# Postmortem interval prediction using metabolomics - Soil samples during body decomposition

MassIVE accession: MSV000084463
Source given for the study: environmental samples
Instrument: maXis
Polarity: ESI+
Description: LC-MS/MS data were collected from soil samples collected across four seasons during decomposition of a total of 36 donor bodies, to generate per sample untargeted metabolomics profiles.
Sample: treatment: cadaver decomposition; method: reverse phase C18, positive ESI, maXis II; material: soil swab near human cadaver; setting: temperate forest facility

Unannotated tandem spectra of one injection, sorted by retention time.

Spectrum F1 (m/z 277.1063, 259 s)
277.1069[100]
275.0835[17]
267.0844[21]
265.1412[16]
259.1241[15]
257.1803[12]
237.1394[5]
234.1347[10]
233.1389[14]
227.2270[7]
219.1629[21]
215.0465[17]
205.0939[13]
191.7690[8]
191.0809[29]
190.0541[14]
179.0779[16]
177.0755[19]
171.0437[14]
161.1400[22]
157.0822[65]
157.0519[15]
151.1504[18]
147.1198[19]
145.0321[25]
135.0847[22]
96.0864[25]

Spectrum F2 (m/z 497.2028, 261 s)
497.1957[37]
495.2504[8]
495.1349[3]
463.3362[3]
437.1705[9]
395.1491[3]
377.1523[12]
339.1638[3]
338.0981[4]
337.1010[9]
333.2167[4]
306.0186[3]
296.1507[3]
291.1610[3]
262.1153[12]
261.1077[100]
260.9673[3]
259.0959[4]
259.0520[3]
251.1300[3]
239.0962[4]
235.1225[5]
233.1792[3]
227.0641[3]
209.1663[3]
197.0240[3]
187.1030[3]
183.1019[3]
177.0894[3]
175.1071[5]
167.1167[4]
167.0582[3]
133.1035[3]
127.0799[6]
109.0664[3]
93.0627[6]

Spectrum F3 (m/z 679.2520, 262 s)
677.4000[2]
367.1448[3]
366.1385[15]
365.1337[100]
351.2103[4]
339.1109[2]
338.1091[11]
337.1051[53]
337.0341[3]
301.0996[2]
243.0917[2]

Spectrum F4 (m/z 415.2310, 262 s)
412.0610[31]
396.2151[26]
385.1837[73]
367.7392[35]
367.2540[24]
339.1652[31]
337.0793[42]
323.2148[26]
319.2127[35]
317.1764[29]
295.1593[29]
286.2297[47]
278.1852[36]
267.0891[47]
263.0446[37]
261.1007[100]
260.1326[50]
259.1090[27]
259.0245[24]
255.1584[24]
250.9687[33]
245.1078[35]
237.0002[25]
235.1370[65]
234.0718[55]
225.1126[27]
209.0328[37]
194.0722[35]
183.1298[26]
175.1134[45]
159.0871[32]
157.1005[34]
157.0714[36]
149.0643[61]
143.0744[33]
93.0534[24]

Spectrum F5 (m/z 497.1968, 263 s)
497.1959[50]
495.3384[5]
477.2354[3]
461.2669[4]
459.2911[3]
437.1846[8]
395.2134[3]
377.1602[7]
353.1960[3]
340.2221[3]
337.1104[3]
331.1710[3]
323.0832[3]
318.1582[4]
317.1001[3]
303.0439[3]
299.1674[3]
286.2737[3]
279.0986[3]
267.0578[3]
262.0945[5]
261.1085[100]
259.0666[3]
251.1613[4]
249.1380[3]
245.1418[3]
234.0704[3]
233.0735[8]
212.0994[3]
169.0526[3]
167.0435[4]
160.0774[3]
151.0778[3]
139.0777[3]
135.1240[3]
113.0537[3]

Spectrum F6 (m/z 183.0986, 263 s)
183.1003[100]
165.0988[16]
159.9735[17]
136.0591[10]
127.0704[13]
124.0511[17]
123.0508[18]

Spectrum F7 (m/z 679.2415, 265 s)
677.3957[2]
367.1410[6]
366.1363[17]
365.1366[100]
365.0618[5]
351.2068[4]
349.1706[3]
339.1116[2]
338.1132[13]
337.1021[60]

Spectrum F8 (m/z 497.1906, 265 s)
495.3174[6]
495.2565[8]
495.2099[5]
481.2793[5]
480.2559[6]
391.2702[4]
378.1551[7]
377.1572[9]
367.0545[4]
341.1522[4]
337.0839[8]
305.1774[4]
290.1847[5]
289.1194[5]
287.0608[5]
267.1579[7]
262.1185[6]
261.1069[100]
259.0879[20]
257.1630[6]
253.1207[6]
233.0761[15]
233.0375[5]
230.7914[5]
227.1648[5]
215.0130[6]
209.0754[6]
191.1052[5]
175.1091[6]
173.0967[5]
157.0961[5]
153.0838[5]
144.1061[5]
139.0190[5]
105.0153[6]
95.0695[5]

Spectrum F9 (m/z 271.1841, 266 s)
271.1846[100]
261.0203[16]
256.1560[9]
254.1862[15]
253.1539[19]
253.1187[10]
235.2025[18]
224.1460[14]
195.0152[8]
191.0500[26]
179.1380[16]
155.1047[16]
105.0265[10]
99.0496[15]

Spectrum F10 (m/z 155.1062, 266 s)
155.1093[50]
151.9635[10]
139.1116[16]
137.0982[37]
119.0806[24]
109.0999[100]
95.0826[23]

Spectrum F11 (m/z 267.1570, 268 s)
267.1549[100]
265.0929[6]
264.1844[3]
263.0683[12]
251.0807[10]
250.2114[9]
249.1631[4]
243.0390[7]
241.0849[2]
235.0769[8]
231.1758[8]
223.1780[13]
222.1319[6]
217.1835[7]
215.1788[10]
215.0177[13]
207.1057[9]
182.1962[11]
181.1203[12]
175.0229[5]
159.1084[5]
151.1144[8]
115.1097[9]
95.0883[9]

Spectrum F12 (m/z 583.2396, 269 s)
583.2377[100]
581.3138[8]
581.2570[3]
581.2023[6]
525.2195[5]
524.2125[5]
524.0660[3]
523.2119[25]
464.1929[5]
463.1934[15]
406.7139[4]
405.1755[3]
403.1781[9]
365.1481[3]
365.0760[3]
349.1592[4]
343.1503[5]
343.1131[4]
337.1102[10]
337.0258[3]
321.1760[4]
319.2750[3]
307.2087[4]
287.1681[4]
283.1298[6]
275.0710[3]
267.1526[17]
261.1076[3]
251.1476[3]
247.0955[3]
234.9599[4]
205.1123[4]
201.1290[11]
199.0842[4]
184.1268[3]
142.0778[3]

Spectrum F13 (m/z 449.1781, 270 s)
449.1791[100]
447.2710[3]
447.2149[5]
429.2435[7]
429.2124[2]
411.2199[2]
395.2169[2]
335.1758[3]
334.0986[3]
334.0513[2]
333.1731[2]
333.0976[11]
333.0513[3]
293.1700[2]
293.0954[2]
291.0868[2]
289.1359[2]
261.1073[2]
261.0923[2]
260.1548[3]
259.1567[6]
247.1060[2]
245.1422[2]
233.1191[2]
233.0805[2]
227.1314[2]
207.1164[3]
204.1604[3]
189.0989[4]
171.0887[4]
161.0552[2]
157.0966[2]
153.0600[2]
123.0413[2]
99.0443[2]
97.0999[4]

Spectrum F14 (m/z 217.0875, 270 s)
215.0184[100]
160.9913[51]
111.0786[54]
105.0348[96]

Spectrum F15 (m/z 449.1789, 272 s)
449.1766[100]
447.2458[19]
441.1460[4]
433.2641[5]
430.2334[7]
429.2513[11]
413.2530[5]
410.0840[5]
403.2329[5]
391.1779[5]
365.0739[5]
351.2120[3]
333.0892[11]
328.1093[4]
319.1930[4]
307.1549[4]
300.1145[7]
294.1458[4]
291.1595[4]
281.1302[4]
261.1083[9]
260.1498[4]
241.1445[7]
241.0762[5]
229.0703[4]
227.1440[4]
223.1330[4]
223.0903[4]
218.1017[4]
214.9925[4]
209.1501[4]
173.1342[5]
165.0501[5]
151.0602[4]
137.0862[3]
117.0916[3]

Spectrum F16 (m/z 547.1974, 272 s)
545.2984[3]
527.2719[2]
433.2233[2]
417.2087[2]
408.0684[2]
407.0605[3]
376.1344[2]
367.1589[2]
365.1296[2]
340.9586[2]
339.1924[2]
339.1156[5]
338.1102[15]
337.1027[100]
337.0201[3]
335.1845[3]
333.2395[3]
311.2604[3]
309.1782[3]
307.1738[2]
293.1015[3]
275.1240[3]
261.1945[3]
261.1135[4]
239.9777[2]
234.0740[4]
233.0815[17]
233.0537[8]
191.1178[2]
184.0273[3]

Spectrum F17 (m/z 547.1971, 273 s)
545.3647[5]
545.2764[4]
545.2186[3]
530.2679[3]
477.2919[3]
437.1452[3]
431.9434[4]
429.1902[3]
407.2221[3]
395.1092[3]
381.2444[3]
377.1850[3]
376.2379[3]
359.1204[2]
339.0760[10]
338.1068[14]
337.1048[100]
335.0814[3]
310.1545[2]
309.2052[3]
309.1321[2]
305.1775[2]
288.1154[3]
261.1112[3]
251.1239[3]
246.1439[2]
241.1260[2]
234.0914[3]
234.0635[4]
233.0792[23]
232.1018[4]
204.0808[2]
184.0423[3]
173.1060[3]
143.0762[3]
105.0343[4]

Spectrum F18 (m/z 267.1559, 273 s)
267.1532[100]
265.2339[15]
265.1407[4]
265.0848[3]
251.1996[8]
249.1818[9]
249.1474[11]
249.1203[7]
249.0770[4]
233.7755[3]
233.1874[7]
231.0740[6]
213.0681[7]
163.0466[9]
156.1024[3]
131.0873[8]
125.0651[8]

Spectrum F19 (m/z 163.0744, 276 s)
163.0729[100]
145.0771[4]
121.0371[10]
105.0330[37]

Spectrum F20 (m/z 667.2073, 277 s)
665.3990[3]
665.2742[3]
665.2403[4]
665.2020[3]
664.3678[3]
553.1586[3]
465.1780[3]
457.2976[3]
439.2299[5]
369.2066[3]
365.1339[4]
355.1141[3]
354.2144[4]
354.0905[16]
353.2219[4]
353.0982[100]
352.1159[4]
351.2112[6]
351.1793[3]
349.2026[4]
338.1021[16]
338.0121[3]
337.1030[54]
337.0023[7]
335.2058[5]
335.1676[4]
321.2210[3]
291.0981[3]
289.1394[4]
271.0402[3]
259.0436[3]
229.0420[3]
180.9850[3]
159.1251[4]
151.0775[3]
149.0527[4]

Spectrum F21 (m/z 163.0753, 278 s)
163.0727[100]
106.9372[4]
105.0340[45]
105.0024[6]

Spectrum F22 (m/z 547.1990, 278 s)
545.2579[2]
366.1024[3]
365.1447[6]
363.1884[2]
359.1849[4]
356.2154[3]
338.1096[24]
338.0865[14]
337.1677[3]
337.1027[100]
337.0318[9]
335.2151[4]
335.1911[2]
331.1902[2]
325.2737[2]
325.1407[2]
323.1909[2]
309.1762[5]
309.1408[3]
308.1116[2]
273.0725[2]
263.1681[2]
263.0787[4]
253.1037[3]
253.0839[3]
245.1330[2]
234.0851[4]
233.0778[17]
232.9855[3]
228.1184[2]
223.1592[3]
221.1746[2]
191.0735[2]
189.0336[2]
187.0994[2]
107.0876[3]

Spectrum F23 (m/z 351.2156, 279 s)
351.2120[100]
349.2076[33]
349.1852[33]
349.1588[22]
349.1346[12]
349.0995[7]
346.1166[11]
341.0961[12]
339.2194[7]
333.2178[6]
331.1843[12]
317.2003[12]
300.0106[10]
291.0795[10]
286.0490[8]
275.1433[12]
271.1808[15]
265.0688[15]
260.1902[10]
254.9934[8]
251.1158[9]
251.0579[11]
249.1282[8]
244.0079[13]
237.2119[9]
233.0789[13]
231.0671[8]
221.0291[27]
208.0657[16]
190.0984[6]
189.1136[8]
183.1000[12]
165.0897[12]
162.0036[14]
157.0946[13]
105.0338[9]

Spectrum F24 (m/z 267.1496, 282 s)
265.2381[40]
260.1361[48]
251.1691[83]
250.1200[51]
249.1437[47]
243.0391[28]
235.0749[65]
233.1177[88]
215.0287[64]
209.1571[82]
205.0856[69]
190.1322[17]
167.8160[16]
159.1120[56]
155.1372[68]
141.0884[56]
135.1205[100]
134.0905[20]
130.0683[49]
123.1208[64]
115.0722[70]
97.0677[72]

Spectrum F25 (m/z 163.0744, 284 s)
163.0776[100]
105.0334[56]

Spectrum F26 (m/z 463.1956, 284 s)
463.1924[100]
461.3241[4]
461.2880[3]
461.2380[12]
461.1718[3]
444.3110[3]
444.2597[4]
443.1996[3]
427.2780[3]
415.2211[3]
414.0776[5]
403.1432[4]
368.1310[3]
360.2001[4]
357.1366[3]
341.1481[3]
337.0901[4]
323.1971[4]
318.2127[4]
307.1382[3]
303.2097[4]
277.1283[4]
277.0809[3]
271.1176[3]
265.1241[3]
263.1602[4]
261.1082[8]
253.9974[3]
245.1437[3]
233.0741[7]
211.0933[3]
193.0841[3]
171.1065[3]
163.0770[3]
149.0556[5]
105.0359[4]

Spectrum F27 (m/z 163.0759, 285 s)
163.0770[100]
105.0345[22]

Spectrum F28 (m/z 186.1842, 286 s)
186.1817[100]
181.0370[9]
149.1235[13]
144.1259[17]
99.0794[11]

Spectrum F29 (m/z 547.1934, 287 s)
545.3251[3]
545.2601[3]
529.3067[3]
503.3089[3]
477.1837[3]
449.2498[4]
407.0597[3]
387.2153[4]
378.1628[3]
359.2085[3]
355.2076[3]
348.0580[3]
339.0933[4]
338.1068[21]
338.0630[3]
337.1002[100]
337.0285[14]
335.2097[5]
327.1268[3]
321.1284[4]
309.2018[3]
307.1823[6]
303.0638[4]
287.0792[3]
281.0639[3]
249.0968[3]
245.1436[4]
241.1538[3]
234.0787[3]
233.0755[17]
232.1213[3]
205.0895[2]
189.1109[3]
159.1157[3]
147.0363[3]
125.0990[3]

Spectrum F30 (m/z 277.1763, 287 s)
277.1751[100]
261.2281[8]
261.1456[15]
259.2164[10]
259.1886[11]
247.1625[9]
241.1633[10]
235.1668[18]
233.1769[7]
233.1144[14]
223.1667[13]
176.1093[13]
173.0302[12]
163.1057[9]
160.9953[11]
146.1047[10]
123.1202[13]
121.0980[19]
102.0364[15]
95.0835[13]

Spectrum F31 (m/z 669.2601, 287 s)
667.3229[25]
667.2221[17]
636.1110[13]
632.2413[13]
610.2458[48]
609.2606[47]
550.2462[18]
550.2010[13]
549.2252[39]
549.1878[18]
497.1653[15]
489.2017[32]
462.2492[23]
430.1494[14]
429.1788[30]
424.1441[17]
421.1911[15]
407.2020[20]
369.1636[13]
355.2412[40]
353.2270[23]
353.0770[33]
338.8866[14]
337.1000[100]
337.0485[15]
335.1554[14]
287.1399[14]
273.0863[18]
265.1310[13]
245.1528[23]
227.1335[28]
171.0761[13]
169.0984[39]
161.0585[13]
155.0792[13]
149.0453[14]

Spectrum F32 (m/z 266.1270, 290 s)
260.0090[33]
249.1386[75]
248.2341[57]
237.0483[64]
221.2519[23]
219.0579[73]
191.0928[97]
190.9837[65]
173.0848[84]
173.0670[100]
169.1161[43]
163.0611[48]
114.9436[58]

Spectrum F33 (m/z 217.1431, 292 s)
215.0089[21]
207.0257[16]
203.1314[7]
198.1455[31]
191.0416[12]
185.1159[29]
170.1847[19]
161.1287[22]
155.0775[24]
145.1263[26]
105.0362[100]

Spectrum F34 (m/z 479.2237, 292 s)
477.3091[9]
477.2498[17]
476.1919[9]
443.3029[8]
417.2211[9]
366.0851[7]
351.1560[8]
337.2037[7]
329.2253[7]
321.1559[7]
316.2972[11]
291.1807[10]
289.0877[8]
284.1201[11]
270.9680[7]
269.1368[13]
269.1078[7]
267.1624[8]
265.1281[10]
261.0467[8]
243.2073[8]
234.1486[10]
234.1205[11]
234.0787[28]
233.1559[14]
233.1228[8]
233.0804[100]
233.0373[10]
227.0624[10]
215.1033[8]
195.0597[7]
195.0363[8]
175.1068[7]
153.0160[8]
143.0833[9]
99.0765[10]

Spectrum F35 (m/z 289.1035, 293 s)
287.1405[84]
283.0256[62]
276.0938[62]
273.2380[88]
272.2088[51]
271.2269[78]
271.2041[69]
269.2192[87]
267.9659[47]
253.2242[68]
252.1971[45]
233.1131[43]
231.0707[51]
173.1307[100]
169.1488[65]
157.0832[91]
143.1033[59]
124.0901[65]
123.0852[77]
112.0849[72]
109.0974[82]
91.0560[68]

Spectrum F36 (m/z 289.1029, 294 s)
289.1021[100]
287.1232[5]
287.0660[9]
270.1574[6]
261.1587[6]
220.9292[10]
219.0811[5]
207.1092[8]
175.1044[17]
169.0948[8]
137.0846[7]
107.0681[7]
99.0731[6]
93.0651[9]

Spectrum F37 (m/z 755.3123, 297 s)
755.3102[100]
753.3792[3]
752.3923[3]
698.3074[2]
696.2904[13]
696.2272[2]
696.1954[3]
695.2769[20]
695.1754[3]
636.3187[2]
635.3151[2]
635.2603[8]
635.1560[2]
575.2705[3]
575.2190[9]
547.2038[2]
516.1691[2]
455.2047[6]
445.2531[3]
438.2857[2]
415.2124[3]
395.1972[3]
336.1075[2]
315.9330[3]
313.1710[3]
309.1056[3]
255.0854[5]
254.1605[3]
253.1584[4]
236.1362[2]
235.1245[3]
226.1326[2]
195.1145[7]
167.0839[5]
165.0829[2]
157.0900[3]

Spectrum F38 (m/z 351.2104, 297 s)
349.4295[18]
349.2304[34]
349.1784[100]
349.1429[34]
334.2490[64]
334.2076[31]
333.2874[47]
333.1921[24]
331.1566[29]
323.1366[32]
317.1674[25]
309.1823[45]
293.1726[26]
292.1451[20]
289.2019[46]
268.0482[79]
265.7029[53]
259.1538[26]
247.0805[24]
237.1393[56]
233.1507[26]
219.0585[38]
195.1420[31]
189.1064[35]
167.1054[28]
159.1176[38]
149.0657[11]
141.0910[19]
136.0880[48]
127.0929[62]
126.0316[17]
117.0955[34]
111.0873[45]
99.0818[28]

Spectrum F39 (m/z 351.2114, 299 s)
351.2119[100]
349.1974[32]
349.1134[12]
348.3503[14]
333.1950[12]
333.1550[16]
329.3342[6]
326.1769[5]
317.1822[9]
315.2121[10]
315.1836[3]
315.0558[7]
314.1670[5]
305.1383[15]
289.1769[13]
285.1619[8]
273.0254[7]
247.1315[7]
223.1317[8]
185.1103[7]
177.0491[9]
175.0902[5]
109.0647[6]
94.0533[12]

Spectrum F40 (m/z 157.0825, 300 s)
157.0806[100]
139.0986[14]
138.1031[20]
129.0929[21]
97.0620[22]
